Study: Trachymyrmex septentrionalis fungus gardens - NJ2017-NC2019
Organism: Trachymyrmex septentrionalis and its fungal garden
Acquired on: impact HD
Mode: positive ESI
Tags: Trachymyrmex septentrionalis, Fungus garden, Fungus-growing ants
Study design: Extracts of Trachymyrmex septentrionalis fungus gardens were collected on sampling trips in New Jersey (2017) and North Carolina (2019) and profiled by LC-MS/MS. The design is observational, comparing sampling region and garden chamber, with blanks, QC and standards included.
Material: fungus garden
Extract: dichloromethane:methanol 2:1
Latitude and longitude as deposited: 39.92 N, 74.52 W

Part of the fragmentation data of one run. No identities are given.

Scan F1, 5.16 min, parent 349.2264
strong (>30%): 349.2259
medium (5-30%): 147.0229 173.1125 195.0788 347.2132
weak (<5%): 95.0578 107.0563 109.0744 123.0536 131.0598 145.0799 149.0742 159.0952 199.1350 253.1822 255.1943 319.2159 347.2436

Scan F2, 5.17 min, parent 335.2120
strong (>30%): 105.0427 107.0583 119.0596 133.0766 145.0790 147.0933 151.0895 159.0950 161.1105 173.1108 185.1119 197.1133 243.1959 253.1817 271.1913
medium (5-30%): 95.0575 121.0751 131.0599 157.0803 171.0956 183.0960 225.1483

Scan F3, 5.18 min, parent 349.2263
strong (>30%): 349.2255
medium (5-30%): 159.0941 195.0787 347.2121 347.2467
weak (<5%): 99.0505 107.0603 119.0595 145.0782 151.0882 235.1510 253.1818 291.2136 299.1894

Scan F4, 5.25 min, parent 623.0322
strong (>30%): 477.9849 540.0040 558.0146 623.0314
medium (5-30%): 289.9308 331.9439 351.9511 393.9640 413.9707 415.9660 455.9820 457.9787 475.9897 541.0068 565.2455
weak (<5%): 207.1562 287.9352 290.9165 291.9263 353.9458 395.9600 552.2336

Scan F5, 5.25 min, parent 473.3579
strong (>30%): 175.1280 177.1443 189.1454 203.1611 205.1416 471.3416
medium (5-30%): 95.0551 107.0576 109.0743 119.0592 133.0765 135.0924 147.0953 161.1100 163.0907 163.1268 179.0879 187.1285 201.1458 207.1550 217.1432 409.3424

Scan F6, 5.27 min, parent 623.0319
strong (>30%): 477.9854 540.0040 623.0317
medium (5-30%): 289.9337 331.9447 351.9506 393.9645 413.9712 415.9670 455.9818 475.9909 541.0072 558.0165
weak (<5%): 290.9183 329.9482 457.9785

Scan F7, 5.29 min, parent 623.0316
strong (>30%): 477.9855 540.0038 558.0156 623.0323
medium (5-30%): 184.0553 289.9308 291.9265 331.9450 351.9519 393.9644 413.9719 415.9672 455.9836 457.9798 475.9893 541.0063 563.2289
weak (<5%): 125.9664 269.9244 290.9177 395.9592 478.9870

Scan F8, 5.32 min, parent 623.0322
strong (>30%): 477.9857 540.0052 558.0161 623.0325
medium (5-30%): 289.9322 331.9443 351.9525 353.9470 393.9649 413.9701 415.9674 455.9836 457.9782 475.9910 541.0073
weak (<5%): 290.9151 291.9271 329.9470 333.9401 395.9600 621.3987

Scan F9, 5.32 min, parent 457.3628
strong (>30%): 457.3624
medium (5-30%): 95.0551 107.0579 109.0739 119.0582 121.0764 133.0770 135.0940 147.0951 149.1112 159.0950 161.1110 163.1275 173.1116 175.1273 189.1453 203.1624 217.1414 235.1548 439.3193 439.3490 455.3505

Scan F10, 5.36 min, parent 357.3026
strong (>30%): 254.2703 282.2662 297.2687 357.3028
medium (5-30%): 74.0276 81.0385 85.0090 87.0248 95.0203 97.0715 103.9566 107.0596 109.0735 135.0930 142.0554 229.0632 255.2762 264.2567 283.2713 296.2852 298.2691 355.2189

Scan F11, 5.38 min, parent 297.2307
strong (>30%): 183.1190
medium (5-30%): 67.0211 79.0231 81.0384 83.0540 93.0408 95.0560 107.0587 109.0735 113.0328 121.0766 123.0910 135.0926 141.1042 145.0777 153.1045 169.1381 170.1420 184.1218 251.2222
weak (<5%): 91.0252 97.0722

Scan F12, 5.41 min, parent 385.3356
strong (>30%): 268.2867 292.2875 310.2999 385.3348
medium (5-30%): 81.0385 83.0549 95.0557 96.0515 97.0356 97.0723 101.0428 103.0223 107.0576 109.0739 121.0744 123.0917 135.0933 149.1099 269.2899 282.3051 293.2801 311.2984

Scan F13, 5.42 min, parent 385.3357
strong (>30%): 268.2870 292.2881 310.3000
medium (5-30%): 81.0388 83.0551 85.0089 93.0407 95.0561 96.0529 97.0363 97.0723 101.0426 103.0221 107.0580 109.0736 123.0911 149.1103 269.2915 282.3041 293.2758 311.3001 385.3354

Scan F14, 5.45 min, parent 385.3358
strong (>30%): 268.2871 310.2996
medium (5-30%): 81.0391 83.0546 95.0559 96.0522 97.0359 97.0724 103.0223 107.0584 109.0738 121.0751 135.0930 149.1099 269.2910 282.3041 292.2886 293.2850 311.2990 385.3358
weak (<5%): 111.0895 123.0915

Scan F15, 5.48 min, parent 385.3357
strong (>30%): 268.2872 310.2996
medium (5-30%): 81.0391 83.0542 93.0403 95.0565 96.0521 97.0359 97.0719 103.0223 107.0581 109.0741 111.0900 121.0751 135.0928 149.1102 269.2903 282.3031 292.2884 293.2792 311.2991 385.3351

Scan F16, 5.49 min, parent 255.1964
strong (>30%): 131.0611 143.0626 173.1121 185.1135
medium (5-30%): 117.0440 128.0374 129.0445 132.0649 144.0669 174.1156 186.1178
weak (<5%): 95.0566 109.0725 130.0520 133.0765 155.0611 157.0789 158.0863 159.0948 170.0865 171.0960 199.1298

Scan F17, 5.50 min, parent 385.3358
strong (>30%): 268.2867 310.2996
medium (5-30%): 81.0385 83.0550 93.0408 95.0567 96.0521 97.0359 97.0722 103.0223 107.0585 109.0741 111.0899 121.0750 135.0925 149.1098 269.2908 282.3033 292.2882 293.2893 311.2980 385.3360

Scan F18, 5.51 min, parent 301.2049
strong (>30%): 131.0612 133.0769 159.0952 173.1119
medium (5-30%): 105.0423 109.0741 117.0432 119.0597 134.0805 143.0621 145.0777 147.0938 157.0783 161.1104 174.1147 185.1128
weak (<5%): 81.0390 95.0559 121.0739 123.0910 129.0445 255.1976

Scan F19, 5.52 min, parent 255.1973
strong (>30%): 131.0611 143.0624 173.1122 185.1126
medium (5-30%): 117.0425 128.0374 129.0455 132.0644 159.0940 174.1163 186.1169
weak (<5%): 91.0241 93.0404 109.0723 144.0662 170.0868 171.0933 235.1350

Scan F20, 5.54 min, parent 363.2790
strong (>30%): 363.2790
medium (5-30%): 83.0534 109.0742 121.0751 135.0981 147.0941 149.1113 361.1831 361.2635
weak (<5%): 361.2219

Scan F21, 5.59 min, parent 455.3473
strong (>30%): 109.0736 147.0942 189.1464 455.3479
medium (5-30%): 95.0553 107.0563 119.0600 123.0913 133.0760 135.0928 149.1108 161.1104 163.1253 173.1113 175.1284 177.1429 201.1481 205.1406 219.1584 233.1389 453.2983 453.3246

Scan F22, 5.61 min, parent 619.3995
strong (>30%): 147.0213 165.0334 189.1451 201.1460 203.1622 437.3367 477.9852 540.0040 558.0155
medium (5-30%): 149.1105 175.1281 177.1440 207.1567 215.1624 261.1712 391.3300 393.9638 409.3400 455.9826 475.9896 545.2160 605.2399

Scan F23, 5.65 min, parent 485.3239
strong (>30%): 193.1034 369.3080 411.3195 439.3153 440.3196 485.3236
medium (5-30%): 95.0564 109.0739 137.1103 165.1074 194.1073 299.2249 351.2952 367.2916 370.3087 383.3250 393.3095 412.3260 421.3041 469.3252 482.2967 483.3082

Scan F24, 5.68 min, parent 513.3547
strong (>30%): 513.3547
medium (5-30%): 135.0927 175.1273 177.1432 189.1451 217.1425 235.1548 271.1932 277.1656 317.1998 407.3256 435.3207 467.3484
weak (<5%): 121.0752 133.0767 161.1105 187.1299 190.1475 191.1606 408.3296 468.3506 511.3374

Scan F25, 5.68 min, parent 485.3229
strong (>30%): 193.1041 411.3187 439.3153 440.3192 485.3213
medium (5-30%): 95.0573 123.0915 133.0789 165.1060 189.1445 299.2239 367.2926 368.2938 369.3097 370.3100 393.3112 409.3021 412.3245 469.3289 482.3234 482.3648 483.3051

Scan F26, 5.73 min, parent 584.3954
strong (>30%): 584.3953
weak (<5%): 124.0141 163.0299 163.0525 164.0130 566.3841 567.3832

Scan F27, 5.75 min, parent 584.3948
strong (>30%): 584.3944
medium (5-30%): 164.0134
weak (<5%): 97.0726 124.0133 153.0326 163.0285 566.3798 567.3824

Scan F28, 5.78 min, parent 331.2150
strong (>30%): 331.2145
medium (5-30%): 91.0250 93.0384 105.0424 107.0576 121.0751 149.1103
weak (<5%): 109.0729 123.0890 183.1004 197.0808

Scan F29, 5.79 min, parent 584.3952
strong (>30%): 584.3953
medium (5-30%): 164.0123
weak (<5%): 95.0562 107.0595 121.0754 123.0275 123.0902 124.0158 135.0912 149.0371 153.0322 163.0296 177.0710 184.0548 191.0519 331.2149 401.3348 566.3840 567.3841 568.3891 581.3918 582.3750

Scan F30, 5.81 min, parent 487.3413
strong (>30%): 469.3270 470.3309
medium (5-30%): 137.1106 285.1733 381.3075 423.3203 424.3229 471.3322 485.3187
weak (<5%): 95.0561 149.1104 219.1221 231.1576 331.1817 359.2147 381.2708 409.3028 427.3144 441.3293 451.3180 485.1038 485.3589
